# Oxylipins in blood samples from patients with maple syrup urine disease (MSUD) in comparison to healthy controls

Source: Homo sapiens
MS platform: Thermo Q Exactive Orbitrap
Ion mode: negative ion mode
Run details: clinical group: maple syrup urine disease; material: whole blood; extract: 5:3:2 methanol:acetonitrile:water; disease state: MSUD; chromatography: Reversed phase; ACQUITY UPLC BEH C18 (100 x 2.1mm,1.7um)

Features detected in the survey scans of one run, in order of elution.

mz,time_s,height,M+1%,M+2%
231.089,67,9.6e4,-,-
135.019,67,9.2e4,-,-
223.120,67,8.6e4,-,-
364.877,67,8.6e4,-,-
158.071,67,8.4e4,-,-
233.007,67,7.9e4,-,-
156.998,67,7.1e4,-,-
129.065,67,1.8e5,-,-
135.029,67,1.1e5,-,-
265.030,67,9.8e4,-,-
260.017,67,9.1e4,-,-
189.011,68,2.6e5,-,-
204.088,68,9.2e4,-,-
447.927,68,8.6e4,-,-
144.922,68,8.2e4,-,-
248.985,68,1.7e5,-,-
225.059,68,1.1e5,-,-
195.810,68,1.0e5,-,-
209.129,68,6.9e4,-,-
243.036,68,4.2e5,-,-
241.069,68,3.0e5,-,-
249.014,68,3.0e5,-,-
277.984,68,3.0e5,-,-
362.042,68,8.8e4,-,-
559.904,68,7.9e4,-,-
104.042,68,7.7e4,-,-
189.854,68,7.1e4,-,-
604.906,69,3.7e5,-,-
362.920,69,3.1e5,-,-
213.017,69,1.4e5,-,-
688.963,69,8.7e4,-,-
338.067,69,8.0e4,-,-
443.920,69,7.9e4,-,-
103.013,69,7.7e4,-,-
268.973,69,9.5e4,-,-
173.117,69,9.0e4,-,-
169.086,69,8.9e4,-,-
117.045,69,8.9e4,-,-
199.804,69,6.1e4,-,-
327.094,69,1.3e5,-,-
297.075,69,1.2e5,-,-
149.054,69,9.6e4,-,-
594.877,69,8.6e4,-,-
249.005,70,4.3e5,-,-
218.996,70,2.2e5,-,-
381.107,70,1.4e5,-,-
432.962,70,9.7e4,-,-
112.998,70,8.6e4,-,-
233.994,70,6.9e4,-,-
276.986,70,1.9e5,-,-
343.071,70,2.0e5,-,-
198.046,70,1.2e5,-,-
577.913,70,8.9e4,-,-
122.060,70,8.3e4,-,-
438.979,70,8.3e4,-,-
246.038,71,7.6e4,-,-
128.932,72,2.0e5,-,-
122.071,72,9.5e4,-,-
134.060,72,8.9e4,-,-
135.029,72,7.9e4,-,-
129.065,72,1.8e5,-,-
131.089,72,8.9e4,-,-
153.946,72,7.3e4,-,-
329.039,72,6.9e4,-,-
241.119,72,2.9e5,-,-
170.081,72,1.3e5,-,-
119.060,72,9.9e4,-,-
186.113,72,8.5e4,-,-
170.056,73,6.8e4,-,-
206.967,73,6.7e4,-,-
364.877,73,9.4e4,-,-
199.097,73,7.1e4,-,-
136.963,73,1.9e5,-,-
180.113,73,9.1e4,-,-
250.120,73,8.4e4,-,-
282.146,73,8.3e4,-,-
188.856,73,7.7e4,-,-
264.933,73,7.6e4,-,-
264.937,74,2.2e5,-,-
189.112,74,1.9e5,-,-
264.971,74,1.0e5,-,-
310.976,74,9.0e4,-,-
149.034,74,8.7e4,-,-
415.842,74,8.1e4,-,-
280.130,74,6.5e4,-,-
327.001,74,1.4e5,-,-
101.059,74,1.3e5,-,-
211.001,74,7.1e4,-,-
448.004,74,2.2e5,-,-
226.927,74,1.1e5,-,-
406.882,74,8.1e4,-,-
384.901,75,2.1e5,-,-
524.939,75,1.0e5,-,-
506.992,75,8.5e4,-,-
552.895,75,8.0e4,-,-
127.014,75,1.8e5,-,-
222.124,75,1.6e5,-,-
248.140,75,1.1e5,-,-
232.109,75,9.4e4,-,-
228.099,75,8.6e4,-,-
270.146,75,7.9e4,-,-
376.944,75,6.4e4,-,-
154.086,76,2.0e5,-,-
158.081,76,1.9e5,-,-
167.977,76,1.5e5,-,-
236.140,76,1.5e5,-,-
128.070,76,1.3e5,-,-
140.082,76,1.3e5,-,-
370.886,76,1.1e5,-,-
184.108,76,7.2e4,-,-
129.094,76,6.9e4,-,-
207.124,76,6.7e4,-,-
173.117,76,7.2e4,-,-
190.072,76,6.4e4,-,-
361.874,77,8.9e4,-,-
239.140,77,6.9e4,-,-
195.113,77,1.0e5,-,-
171.113,77,8.9e4,-,-
422.941,77,7.5e4,-,-
110.060,77,7.5e4,-,-
210.077,77,7.4e4,-,-
268.130,77,6.9e4,-,-
209.065,77,6.5e4,-,-
108.044,78,3.4e5,-,-
225.124,78,2.7e5,-,-
131.035,78,2.5e5,-,-
157.097,78,2.3e5,-,-
216.124,78,1.3e5,-,-
166.086,78,1.0e5,-,-
207.113,78,1.0e5,-,-
215.103,78,1.0e5,-,-
164.071,78,6.9e4,-,-
411.926,78,2.6e5,-,-
332.927,78,1.9e5,-,-
385.851,78,1.3e5,-,-
275.152,78,6.5e4,-,-
202.083,78,5.5e4,-,-
473.953,78,1.0e5,-,-
156.998,79,9.0e4,-,-
264.933,79,7.2e4,-,-
162.077,79,6.3e4,-,-
255.135,79,3.0e5,-,-
139.086,79,1.1e5,-,-
173.092,79,7.8e4,-,-
291.408,79,1.5e5,-,-
213.124,79,1.1e5,-,-
153.018,79,6.6e4,-,-
208.953,79,6.5e4,-,-
103.013,79,6.1e4,-,-
158.974,80,1.8e5,-,-
191.947,80,6.3e4,-,-
317.864,80,1.6e5,-,-
263.152,80,6.7e4,-,-
338.067,80,5.0e4,-,-
348.905,81,4.2e5,-,-
547.957,81,1.8e5,-,-
320.872,81,1.2e5,-,-
239.060,81,6.4e4,-,-
626.888,81,1.3e5,-,-
377.921,81,1.2e5,-,-
443.920,81,6.3e4,-,-
155.070,81,6.1e4,-,-
180.066,81,5.2e4,-,-
189.007,82,8.4e4,-,-
126.074,82,7.0e4,-,-
359.875,82,6.0e4,-,-
206.967,82,5.9e4,-,-
182.056,82,5.8e4,-,-
184.097,82,1.4e5,-,-
182.081,82,1.1e5,-,-
294.146,82,9.2e4,-,-
264.136,82,6.1e4,-,-
243.125,82,5.9e4,-,-
217.119,82,5.3e4,-,-
132.065,83,1.3e5,-,-
310.931,83,6.5e4,-,-
164.071,83,5.3e4,-,-
146.024,83,1.1e5,-,-
229.119,83,8.4e4,-,-
275.152,83,6.5e4,-,-
127.058,83,7.0e4,-,-
243.135,84,8.3e4,-,-
202.083,84,6.7e4,-,-
606.075,84,5.9e4,-,-
131.089,84,5.7e4,-,-
246.886,84,5.5e4,-,-
226.918,84,1.3e5,-,-
204.088,84,5.1e4,-,-
203.001,84,9.3e4,-,-
214.108,84,6.1e4,-,-
321.870,85,2.0e5,-,-
122.032,85,1.3e5,-,-
103.013,86,5.1e4,-,-
164.934,86,1.7e5,-,-
354.922,86,8.8e4,-,-
139.907,86,6.6e4,-,-
104.952,86,6.3e4,-,-
154.097,87,1.7e5,-,-
250.120,87,1.1e5,-,-
191.082,87,9.6e4,-,-
283.082,87,7.9e4,-,-
308.916,87,2.5e5,-,-
201.087,87,2.2e5,-,-
146.081,87,1.8e5,-,-
199.108,87,1.4e5,-,-
211.108,87,9.9e4,-,-
223.108,87,8.9e4,-,-
159.077,87,8.2e4,-,-
254.067,87,7.7e4,-,-
204.966,87,6.5e4,-,-
343.973,87,6.5e4,-,-
163.050,87,6.4e4,-,-
268.130,87,6.1e4,-,-
293.088,87,5.8e4,-,-
135.044,87,5.5e4,-,-
263.152,87,6.4e4,-,-
191.947,87,6.3e4,-,-
135.030,87,5.6e4,-,-
172.097,88,2.5e5,-,-
171.113,88,6.8e4,-,-
137.054,88,6.3e4,-,-
559.904,88,8.9e4,-,-
170.093,89,2.0e5,-,-
210.124,89,1.2e5,-,-
234.125,89,1.2e5,-,-
209.129,89,9.8e4,-,-
104.024,89,6.3e4,-,-
367.875,89,6.0e4,-,-
132.019,89,5.5e4,-,-
277.131,89,7.0e4,-,-
207.011,89,5.5e4,-,-
366.877,89,9.4e4,-,-
287.952,89,6.1e4,-,-
497.044,89,5.9e4,-,-
275.152,90,8.3e4,-,-
286.921,90,7.0e4,-,-
115.029,90,6.7e4,-,-
361.104,90,6.1e4,-,-
104.952,90,6.1e4,-,-
264.933,90,5.9e4,-,-
164.947,90,2.1e5,-,-
369.022,90,6.5e4,-,-
631.937,91,8.0e4,-,-
156.998,91,7.8e4,-,-
138.018,91,6.2e4,-,-
443.920,91,5.7e4,-,-
182.093,91,4.4e5,-,-
190.098,91,4.0e5,-,-
205.109,91,3.9e5,-,-
169.097,91,3.3e5,-,-
191.093,91,3.3e5,-,-
111.055,91,3.2e5,-,-
181.097,91,3.2e5,-,-
208.109,91,3.2e5,-,-
202.108,91,2.7e5,-,-
221.104,91,2.6e5,-,-
129.065,91,2.4e5,-,-
196.108,91,2.3e5,-,-
210.088,91,2.1e5,-,-
188.082,91,2.1e5,-,-
256.130,91,2.1e5,-,-
183.113,91,1.7e5,-,-
261.029,91,1.5e5,-,-
192.114,91,1.4e5,-,-
161.071,91,1.1e5,-,-
156.085,91,1.1e5,-,-
223.120,91,1.1e5,-,-
238.120,91,1.1e5,-,-
228.099,91,9.9e4,-,-
140.034,91,7.8e4,-,-
204.966,91,7.7e4,-,-
122.984,91,7.7e4,-,-
184.108,91,7.3e4,-,-
126.074,91,6.5e4,-,-
181.109,91,5.9e4,-,-
742.069,91,5.7e4,-,-
163.087,91,2.5e5,-,-
237.099,91,1.7e5,-,-
185.092,91,1.6e5,-,-
204.114,91,1.5e5,-,-
204.077,91,1.0e5,-,-
232.120,91,1.0e5,-,-
227.104,91,9.5e4,-,-
226.119,91,9.1e4,-,-
260.115,91,8.9e4,-,-
232.109,91,8.8e4,-,-
259.130,91,8.3e4,-,-
122.060,91,8.2e4,-,-
428.027,91,7.5e4,-,-
207.125,91,7.3e4,-,-
310.932,91,7.1e4,-,-
249.099,91,7.1e4,-,-
208.953,91,7.1e4,-,-
344.017,91,6.8e4,-,-
266.151,91,6.6e4,-,-
480.797,92,2.1e5,-,-
189.011,92,7.0e4,-,-
343.973,92,5.9e4,-,-
189.029,92,1.3e5,-,-
187.013,92,7.4e4,-,-
236.878,92,5.9e4,-,-
199.058,92,3.1e5,-,-
171.027,92,1.0e5,-,-
165.085,92,9.7e4,-,-
186.997,92,6.8e4,-,-
168.113,93,2.1e5,-,-
252.135,93,8.9e4,-,-
263.115,93,8.7e4,-,-
149.054,93,8.2e4,-,-
243.135,93,7.5e4,-,-
263.152,93,6.6e4,-,-
232.998,93,1.0e5,-,-
185.117,93,8.1e4,-,-
233.994,93,6.5e4,-,-
142.040,94,9.3e4,-,-
122.023,94,9.0e4,-,-
188.006,94,7.2e4,-,-
180.912,95,3.1e5,-,-
157.061,95,2.4e5,-,-
107.049,95,2.1e5,-,-
462.192,95,1.8e5,-,-
240.099,95,1.1e5,-,-
177.066,95,1.0e5,-,-
158.071,95,9.6e4,-,-
150.055,95,7.8e4,-,-
135.030,95,7.4e4,-,-
116.931,95,7.1e4,-,-
203.057,95,7.0e4,-,-
114.055,95,6.3e4,-,-
150.946,95,6.2e4,-,-
140.034,95,5.9e4,-,-
162.030,95,5.7e4,-,-
112.998,95,7.6e4,-,-
202.083,95,6.4e4,-,-
167.101,95,5.8e4,-,-
192.077,96,2.7e5,-,-
322.887,96,7.3e4,-,-
100.003,96,5.8e4,-,-
103.013,96,8.3e4,-,-
158.035,96,7.0e4,-,-
116.931,96,6.0e4,-,-
212.104,97,1.9e5,-,-
152.082,97,1.7e5,-,-
151.039,97,1.6e5,-,-
199.072,97,1.3e5,-,-
195.088,97,1.2e5,-,-
242.115,97,1.1e5,-,-
254.067,97,9.0e4,-,-
173.092,97,7.1e4,-,-
195.077,97,1.7e5,-,-
122.071,97,9.7e4,-,-
123.066,97,8.1e4,-,-
242.105,97,6.7e4,-,-
282.146,97,6.7e4,-,-
248.115,97,6.6e4,-,-
239.115,97,6.2e4,-,-
452.802,97,8.2e4,-,-
126.018,97,6.6e4,-,-
262.131,97,6.5e4,-,-
229.119,97,6.4e4,-,-
241.012,98,5.6e4,-,-
164.065,98,6.8e4,-,-
226.083,99,5.7e4,-,-
118.050,99,7.8e4,-,-
184.108,99,7.7e4,-,-
131.089,99,6.2e4,-,-
155.892,99,1.3e5,-,-
173.056,99,7.9e4,-,-
594.877,99,7.1e4,-,-
185.117,99,6.3e4,-,-
208.953,99,5.7e4,-,-
119.060,100,1.2e5,-,-
100.003,100,6.1e4,-,-
153.946,100,6.8e4,-,-
189.854,100,8.8e4,-,-
154.894,101,1.1e5,-,-
214.083,101,9.1e4,-,-
115.050,101,7.6e4,-,-
156.998,101,7.0e4,-,-
274.131,101,9.2e4,-,-
194.056,101,8.6e4,-,-
265.131,101,8.4e4,-,-
140.034,101,8.3e4,-,-
249.099,101,7.7e4,-,-
203.057,101,7.3e4,-,-
266.151,101,7.2e4,-,-
147.030,101,7.2e4,-,-
234.099,101,7.0e4,-,-
156.040,101,7.0e4,-,-
166.086,101,6.1e4,-,-
158.045,101,6.0e4,-,-
209.104,101,1.5e5,-,-
131.060,101,1.1e5,-,-
167.056,101,1.0e5,-,-
104.042,101,8.0e4,-,-
196.894,101,6.0e4,-,-
147.067,102,4.5e5,-,-
168.077,102,4.0e5,-,-
175.062,102,3.8e5,-,-
119.034,102,3.4e5,-,-
